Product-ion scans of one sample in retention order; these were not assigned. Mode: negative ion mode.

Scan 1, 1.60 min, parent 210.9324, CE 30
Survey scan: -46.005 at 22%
mz,intensity
62.3693,74
88.0959,80
126.9617,100

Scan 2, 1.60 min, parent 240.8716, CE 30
mz,intensity
173.0459,9
240.8716,100

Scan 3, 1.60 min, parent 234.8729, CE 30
mz,intensity
51.6689,25
57.6476,29
59.3149,22
70.5881,28
74.2018,22
77.3631,22
88.4730,27
95.2437,24
130.6752,25
222.8065,22
234.8742,100

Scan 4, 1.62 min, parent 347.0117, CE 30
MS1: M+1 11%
mz,intensity
52.5270,80
61.7604,88
63.8232,100
73.2172,80
91.3071,78
93.1275,94
96.6231,85
120.2605,78
131.7673,79
147.7187,79
159.9030,79
185.7354,93
288.1039,82

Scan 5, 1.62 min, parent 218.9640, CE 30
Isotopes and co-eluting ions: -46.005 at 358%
mz,intensity
69.1993,100
142.5556,94

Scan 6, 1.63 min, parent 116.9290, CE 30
mz,intensity
73.0299,1
99.9261,2
116.9290,100

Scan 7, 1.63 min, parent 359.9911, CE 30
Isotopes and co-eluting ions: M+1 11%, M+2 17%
mz,intensity
52.4733,98
113.2262,100
114.3770,94
119.6280,87

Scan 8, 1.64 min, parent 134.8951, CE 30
mz,intensity
43.0271,1
61.9628,1
62.9532,1
92.0257,2
134.8952,100

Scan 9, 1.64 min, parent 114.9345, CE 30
mz,intensity
48.9671,7
54.0912,7
55.6435,6
71.0141,9
114.9345,100

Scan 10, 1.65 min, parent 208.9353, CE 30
mz,intensity
50.0714,100
60.4830,96
98.2088,89

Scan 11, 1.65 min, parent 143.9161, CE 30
mz,intensity
99.9264,100
100.9262,10
143.9163,24

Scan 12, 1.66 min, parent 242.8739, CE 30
mz,intensity
51.4724,23
77.8639,19
112.7565,25
146.9624,33
174.9565,30
183.6030,23
242.8742,100

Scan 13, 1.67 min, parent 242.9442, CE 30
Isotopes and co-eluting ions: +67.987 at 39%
mz,intensity
56.0861,65
90.9530,68
113.0932,60
174.9567,100

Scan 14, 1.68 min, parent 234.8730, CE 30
mz,intensity
63.4640,21
66.7028,17
79.9218,20
98.7187,18
126.0516,17
234.8729,100

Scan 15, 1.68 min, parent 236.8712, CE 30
mz,intensity
125.1693,29
194.7801,28
212.2676,29
236.8725,100

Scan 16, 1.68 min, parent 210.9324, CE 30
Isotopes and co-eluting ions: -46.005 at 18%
mz,intensity
72.0028,82
72.7582,86
77.6082,98
80.3745,100

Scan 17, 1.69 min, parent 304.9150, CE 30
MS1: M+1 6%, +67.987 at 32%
mz,intensity
58.7681,35
83.2901,35
112.9070,35
174.9569,100

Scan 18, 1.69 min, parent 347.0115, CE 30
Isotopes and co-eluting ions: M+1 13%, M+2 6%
mz,intensity
54.2827,92
70.0156,90
79.8424,81
86.3719,89
87.7150,87
105.9398,100
217.6178,99

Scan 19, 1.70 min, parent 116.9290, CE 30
mz,intensity
73.0299,2
99.9262,2
116.9290,100

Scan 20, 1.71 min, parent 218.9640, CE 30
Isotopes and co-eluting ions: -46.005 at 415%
mz,intensity
62.5632,83
70.1961,92
76.7183,90
124.1686,100
189.6719,94

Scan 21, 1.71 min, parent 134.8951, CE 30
mz,intensity
69.9454,1
92.0261,1
110.0365,1
134.8952,100

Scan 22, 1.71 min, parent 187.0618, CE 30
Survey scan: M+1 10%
mz,intensity
125.0618,78
125.0979,100
143.0726,86
144.0238,40
152.0309,41
187.0634,73

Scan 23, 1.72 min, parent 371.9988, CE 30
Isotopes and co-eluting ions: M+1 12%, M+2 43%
mz,intensity
50.0757,37
118.8681,32
169.8677,39
198.0337,100

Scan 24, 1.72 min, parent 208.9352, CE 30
mz,intensity
48.2960,95
72.5362,86
107.6259,100

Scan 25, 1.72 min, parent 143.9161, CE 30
mz,intensity
53.0163,10
99.9262,100
143.9166,35

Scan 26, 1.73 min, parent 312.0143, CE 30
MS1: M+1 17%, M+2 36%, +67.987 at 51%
mz,intensity
157.9952,100
230.0290,33
260.1132,33

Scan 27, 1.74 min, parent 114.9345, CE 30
mz,intensity
40.3231,7
40.3938,8
97.4402,7
99.1480,7
100.1794,7
114.9347,100

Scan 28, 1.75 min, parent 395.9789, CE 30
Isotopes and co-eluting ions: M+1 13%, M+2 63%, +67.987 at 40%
mz,intensity
84.9268,46
132.1619,49
176.9749,49
198.0358,49
327.9916,100

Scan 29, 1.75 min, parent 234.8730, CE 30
mz,intensity
78.7795,3
234.8729,100

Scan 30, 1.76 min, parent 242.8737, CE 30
mz,intensity
84.3455,20
159.6701,20
210.0756,20
242.8745,100

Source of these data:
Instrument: Thermo Orbitrap Exploris 120
Material: sterilized milk culture
Group: thermophile
Treatment: thermophilic isolate inoculated, 55 C for 48 hours
Strain: isolate DR1
Method: negative ion mode
Run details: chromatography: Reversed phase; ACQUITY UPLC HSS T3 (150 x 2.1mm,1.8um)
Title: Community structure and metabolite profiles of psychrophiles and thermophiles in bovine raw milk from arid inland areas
